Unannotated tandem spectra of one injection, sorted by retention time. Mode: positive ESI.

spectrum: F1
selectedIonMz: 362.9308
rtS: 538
peaks:
  90.979: 68
  135.011: 44
  158.965: 100
  183.061: 69
  189.030: 58
  226.961: 58
  300.885: 59
  305.162: 55
  319.213: 47
  346.219: 47

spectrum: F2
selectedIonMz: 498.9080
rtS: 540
peaks:
  128.147: 40
  158.965: 96
  226.956: 48
  253.130: 32
  262.138: 37
  301.163: 35
  390.850: 29
  392.863: 29
  496.306: 100
  497.315: 74

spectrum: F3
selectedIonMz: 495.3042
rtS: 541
peaks:
  172.119: 11
  180.961: 11
  209.079: 12
  220.928: 12
  226.955: 19
  263.135: 12
  322.353: 11
  323.211: 12
  367.149: 13
  495.306: 100

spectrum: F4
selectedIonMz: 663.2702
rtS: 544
peaks:
  152.976: 20
  159.083: 17
  335.180: 16
  509.206: 27
  528.817: 19
  565.254: 34
  621.318: 100
  622.315: 84
  644.309: 20
  660.271: 49

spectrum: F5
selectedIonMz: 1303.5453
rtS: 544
peaks:
  268.939: 42
  367.149: 51
  643.291: 68
  644.293: 61
  684.238: 90
  687.123: 55
  725.559: 50
  1263.622: 48
  1264.603: 60
  1303.558: 100

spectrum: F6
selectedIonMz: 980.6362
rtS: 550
peaks:
  223.988: 27
  535.299: 25
  643.295: 100
  644.295: 78
  674.789: 29
  779.566: 25
  780.561: 35
  788.013: 30
  844.668: 28
  845.593: 31

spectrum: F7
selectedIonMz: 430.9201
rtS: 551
peaks:
  90.978: 66
  158.967: 100
  161.022: 36
  226.951: 48
  273.021: 28
  282.872: 42
  300.901: 46
  310.273: 35
  329.203: 36
  429.304: 31

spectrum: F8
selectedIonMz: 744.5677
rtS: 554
peaks:
  164.009: 11
  184.074: 100
  200.953: 10
  339.290: 10
  406.161: 10
  601.522: 20
  603.538: 49
  604.541: 21
  605.553: 13
  606.554: 10

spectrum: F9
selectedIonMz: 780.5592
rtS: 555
peaks:
  146.982: 38
  164.013: 23
  184.074: 41
  361.280: 31
  597.493: 39
  719.474: 43
  721.485: 49
  722.491: 26
  778.576: 29
  780.557: 100

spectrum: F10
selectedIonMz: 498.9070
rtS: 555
peaks:
  158.965: 100
  170.021: 24
  200.926: 28
  226.957: 65
  322.875: 23
  340.878: 29
  365.214: 23
  483.415: 22
  496.454: 24
  497.274: 46

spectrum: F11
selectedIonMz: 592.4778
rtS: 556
peaks:
  90.981: 31
  104.107: 100
  125.002: 25
  130.160: 26
  142.937: 43
  184.076: 46
  325.850: 28
  413.259: 25
  511.294: 25
  592.469: 58

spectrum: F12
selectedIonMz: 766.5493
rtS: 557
peaks:
  146.983: 10
  164.010: 28
  184.076: 100
  185.076: 13
  186.073: 8
  226.955: 14
  603.538: 9
  625.519: 10
  709.525: 16
  723.496: 10

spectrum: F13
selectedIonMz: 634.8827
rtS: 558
peaks:
  158.965: 26
  179.066: 12
  226.952: 100
  283.260: 12
  312.225: 15
  362.936: 17
  430.269: 12
  476.248: 12
  497.328: 12
  565.330: 12

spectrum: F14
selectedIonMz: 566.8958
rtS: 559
peaks:
  104.105: 17
  158.964: 79
  165.093: 20
  224.036: 15
  226.954: 100
  340.874: 21
  371.176: 18
  390.858: 20
  448.878: 16
  565.154: 17

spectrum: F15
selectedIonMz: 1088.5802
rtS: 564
peaks:
  321.132: 24
  768.569: 19
  780.582: 29
  810.611: 17
  884.615: 100
  885.613: 68
  907.616: 17
  908.585: 30
  952.641: 24
  953.567: 29

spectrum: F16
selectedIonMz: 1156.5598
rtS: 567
peaks:
  697.530: 87
  766.568: 43
  780.564: 84
  884.610: 88
  885.622: 100
  885.656: 46
  938.723: 41
  975.616: 41
  1065.526: 51
  1076.540: 44

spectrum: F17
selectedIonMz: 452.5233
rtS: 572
peaks:
  162.940: 6
  189.022: 7
  228.270: 14
  242.274: 8
  256.303: 6
  300.883: 5
  349.129: 7
  413.291: 7
  422.830: 5
  452.524: 100

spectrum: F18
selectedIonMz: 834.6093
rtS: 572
peaks:
  146.981: 66
  184.077: 53
  226.955: 84
  413.271: 69
  638.457: 94
  651.538: 55
  697.519: 64
  698.545: 100
  775.516: 79
  777.538: 79

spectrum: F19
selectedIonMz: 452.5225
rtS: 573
peaks:
  171.004: 10
  226.952: 9
  235.135: 9
  263.135: 10
  270.334: 11
  303.059: 10
  312.222: 7
  371.181: 13
  452.526: 100

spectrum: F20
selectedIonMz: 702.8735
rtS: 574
peaks:
  158.964: 18
  184.076: 72
  226.954: 100
  339.294: 41
  362.933: 28
  363.928: 20
  404.366: 18
  433.951: 20
  496.329: 17
  562.532: 18

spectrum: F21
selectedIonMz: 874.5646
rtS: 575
peaks:
  184.072: 43
  623.507: 51
  782.547: 33
  804.562: 55
  805.587: 44
  806.578: 100
  807.573: 75
  808.584: 58
  810.609: 43
  871.641: 37

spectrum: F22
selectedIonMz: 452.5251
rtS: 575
peaks:
  203.067: 11
  213.146: 14
  228.267: 16
  238.074: 13
  242.284: 9
  251.092: 9
  301.878: 8
  408.414: 12
  413.266: 8
  452.524: 100

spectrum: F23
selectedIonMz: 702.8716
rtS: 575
peaks:
  107.087: 16
  123.112: 16
  184.078: 76
  226.954: 100
  294.942: 24
  339.296: 25
  362.929: 42
  364.262: 19
  516.464: 25
  699.539: 18

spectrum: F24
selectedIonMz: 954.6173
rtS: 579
peaks:
  502.891: 35
  543.373: 38
  590.982: 34
  623.549: 40
  690.796: 32
  778.527: 47
  780.574: 36
  818.772: 36
  886.630: 100
  888.622: 37

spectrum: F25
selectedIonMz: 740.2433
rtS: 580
peaks:
  113.132: 27
  146.983: 28
  184.072: 57
  226.953: 31
  265.959: 37
  332.889: 26
  603.555: 30
  699.230: 100
  700.211: 29
  701.216: 77

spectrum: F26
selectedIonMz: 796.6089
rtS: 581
peaks:
  146.983: 16
  184.075: 100
  185.076: 21
  593.632: 17
  597.508: 16
  733.527: 16
  735.540: 20
  751.288: 14
  794.610: 28
  796.620: 32

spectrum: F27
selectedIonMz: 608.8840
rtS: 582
peaks:
  158.963: 23
  200.955: 100
  226.950: 49
  266.968: 18
  270.984: 20
  336.940: 23
  347.917: 21
  420.881: 20
  446.314: 18
  480.841: 20

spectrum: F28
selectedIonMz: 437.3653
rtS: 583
peaks:
  116.075: 90
  132.083: 75
  233.122: 88
  291.166: 91
  305.228: 61
  372.177: 58
  377.185: 68
  386.812: 75
  395.246: 70
  437.367: 100

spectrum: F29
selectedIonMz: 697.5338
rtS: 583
peaks:
  184.080: 40
  239.239: 46
  337.285: 33
  339.295: 42
  514.469: 100
  515.470: 70
  638.465: 67
  640.478: 65
  642.481: 31
  697.527: 90

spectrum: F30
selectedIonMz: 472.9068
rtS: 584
peaks:
  129.992: 28
  132.988: 22
  135.002: 24
  158.965: 21
  200.955: 100
  201.958: 28
  226.951: 22
  253.105: 23
  336.928: 24
  471.330: 31

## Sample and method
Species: Homo sapiens
Acquired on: maXis
Preparation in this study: Sputum extracted sequentially with ethyl acetate then methanol, dried and redissolved in methanol. Bruker maXis qTOF, water/acetonitrile gradient with 0.1% formic acid, 840 s run, positive ion data-dependent MS/MS.
Method: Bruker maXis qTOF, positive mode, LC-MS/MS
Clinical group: cystic fibrosis
Extract: ethyl acetate then methanol
Material: sputum
Study: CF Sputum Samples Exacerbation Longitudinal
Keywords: cystic fibrosis, sputum
